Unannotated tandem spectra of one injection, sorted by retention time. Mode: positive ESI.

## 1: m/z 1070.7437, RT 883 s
592.4495[47]
625.5035[31]
643.4035[380]
661.4282[999]
679.5383[31]
887.7458[21]
905.7985[31]
1052.8160[220]

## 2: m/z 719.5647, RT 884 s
227.1500[41]
245.1758[184]
358.2755[149]
475.4288[142]
588.5808[178]
606.4733[999]
683.6245[40]
691.6447[34]
700.7491[84]
701.6144[287]

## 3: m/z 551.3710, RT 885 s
347.1664[227]
415.3071[46]
425.2713[477]
427.2546[90]
465.3702[43]
481.3658[42]
483.2776[999]
495.2985[641]
532.5484[180]
533.4191[657]

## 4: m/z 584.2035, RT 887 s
237.0122[179]
238.0162[78]
238.9939[127]
313.0839[27]
373.0770[46]
533.2946[31]
534.4193[190]
535.1498[999]
565.4316[33]
566.4805[44]

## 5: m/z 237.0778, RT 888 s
104.0852[91]
146.0003[69]
149.0615[71]
154.9931[98]
191.1582[63]
193.0592[128]
195.0316[399]
201.1724[215]
219.1375[999]
222.9714[71]

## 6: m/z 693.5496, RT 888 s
231.1359[142]
344.2588[100]
463.4756[118]
562.4504[146]
576.5375[71]
580.4838[999]
594.4666[532]
665.5137[49]
674.7861[109]
675.5969[409]

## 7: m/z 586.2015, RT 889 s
237.0786[661]
238.0791[420]
239.0754[999]
240.0765[215]
241.0715[167]
311.0989[27]
312.0975[23]
313.0939[86]
314.0947[24]
315.0903[35]

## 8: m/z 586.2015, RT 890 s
237.0334[72]
238.0452[54]
239.0189[141]
240.0204[39]
241.0289[33]
535.3589[30]
536.5136[164]
537.2094[999]
567.5070[49]
568.5012[85]

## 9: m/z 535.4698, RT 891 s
237.0500[287]
238.0416[87]
239.0330[169]
299.2352[440]
313.1038[73]
343.1764[87]
399.2560[97]
411.2555[116]
467.2840[999]
517.3948[355]

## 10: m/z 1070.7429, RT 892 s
578.3743[46]
611.2516[53]
629.3234[343]
643.4239[416]
647.3390[767]
661.3799[999]
905.7330[116]
1011.7488[108]
1052.7615[545]
1053.7985[50]

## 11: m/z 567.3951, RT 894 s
326.2140[191]
327.2520[224]
363.1448[331]
426.2720[255]
427.2282[739]
498.3941[194]
499.3226[999]
511.3084[321]
548.5342[429]
549.4631[768]

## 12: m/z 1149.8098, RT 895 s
627.5323[117]
628.4627[95]
871.5011[57]
1037.3167[63]
1081.8885[110]
1091.8445[87]
1113.8911[238]
1118.1569[66]
1131.8246[999]
1132.8622[153]

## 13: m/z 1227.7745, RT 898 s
536.3095[64]
692.4077[70]
713.3816[134]
826.4452[417]
839.4606[217]
861.4066[48]
951.1702[41]
952.5632[671]
1099.6183[999]
1209.8143[171]

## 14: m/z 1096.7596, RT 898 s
592.4919[31]
625.4747[56]
643.4093[391]
647.5238[32]
661.4283[999]
662.0575[28]
913.6954[22]
931.7168[34]
1078.8000[203]

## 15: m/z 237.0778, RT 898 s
109.0864[147]
123.0645[123]
153.1348[228]
155.0948[189]
163.1749[217]
177.0766[141]
179.1127[100]
195.0126[218]
201.1450[255]
219.2236[999]

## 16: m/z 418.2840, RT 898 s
152.9969[750]
154.0413[242]
193.0534[362]
382.1091[126]
389.4021[353]
390.3664[581]
399.3387[735]
400.3580[999]
401.3151[548]
402.3055[323]

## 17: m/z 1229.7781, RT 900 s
536.4158[105]
826.8411[122]
827.6253[222]
828.5422[190]
952.8969[89]
953.9312[242]
954.7684[444]
1100.8209[328]
1101.7233[999]
1211.8892[395]

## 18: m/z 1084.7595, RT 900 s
643.4027[231]
657.4089[230]
661.4443[999]
662.3516[49]
671.5721[55]
675.3981[476]
689.5297[163]
919.7662[51]
1052.9135[44]
1066.7230[533]

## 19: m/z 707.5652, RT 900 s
132.1015[56]
199.1800[231]
200.1637[31]
227.1749[105]
245.1853[261]
350.3042[73]
368.3146[44]
435.3935[999]
463.3880[449]
481.3984[28]

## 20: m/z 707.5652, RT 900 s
227.1531[39]
245.1342[175]
358.2599[145]
463.3974[126]
576.5003[205]
594.4763[999]
679.5323[34]
688.6876[59]
689.5883[252]
707.5694[76]

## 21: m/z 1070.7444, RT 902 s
578.4017[61]
611.4468[40]
629.3594[394]
643.4102[36]
647.3809[999]
661.4473[54]
905.7731[56]
1034.7963[23]
1052.7362[331]

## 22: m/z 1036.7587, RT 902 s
558.4791[53]
591.4516[30]
609.4139[336]
627.4567[999]
645.5208[36]
887.7512[41]
905.8119[62]
1018.8007[282]
1019.7556[26]

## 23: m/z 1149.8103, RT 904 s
610.4508[18]
627.4899[66]
628.4710[30]
753.6171[21]
871.2643[20]
909.5840[31]
1080.6517[25]
1113.8041[52]
1131.9672[145]
1149.8243[999]

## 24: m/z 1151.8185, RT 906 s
271.3033[878]
316.0199[913]
325.9908[926]
344.9760[920]
570.3363[864]
615.7871[882]
724.6719[999]
901.7027[826]

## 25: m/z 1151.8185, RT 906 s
753.7112[24]
913.6716[25]
1077.8677[18]
1082.7662[17]
1107.9681[37]
1115.8033[31]
1121.0631[26]
1133.8899[249]
1134.7832[17]
1151.8347[999]

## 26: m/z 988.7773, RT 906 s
115.0749[5]
143.0699[24]
988.7745[999]

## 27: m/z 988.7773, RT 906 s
970.8772[999]

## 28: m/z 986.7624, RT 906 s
968.8976[999]

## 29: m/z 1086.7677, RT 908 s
643.5499[64]
644.5733[161]
645.4421[175]
661.4742[403]
662.4454[999]
663.4707[762]
808.4893[85]
921.8224[55]
1051.0109[98]
1068.8347[559]

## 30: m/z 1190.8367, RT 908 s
662.5062[305]
680.6623[404]
776.6891[123]
912.2552[142]
954.7706[140]
1132.8209[234]
1146.9728[123]
1154.7073[424]
1172.8538[999]
1173.7830[241]

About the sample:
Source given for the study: soil microbial community
MS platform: LTQ Orbitrap Velos Pro
Study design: Arid grassland soil was dried at 45 C for 7 days to simulate summer drought, then wet to 19% water content. The soil lipidome was profiled over the first 180 min after wet-up, compared with the dry soil at 0 min.
Time: 90 min after wet-up
Material: arid grassland soil
Treatment: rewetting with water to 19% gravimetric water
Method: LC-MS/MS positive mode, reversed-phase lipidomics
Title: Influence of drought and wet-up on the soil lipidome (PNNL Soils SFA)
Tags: soil lipidomics, drought, wet-up
Accession: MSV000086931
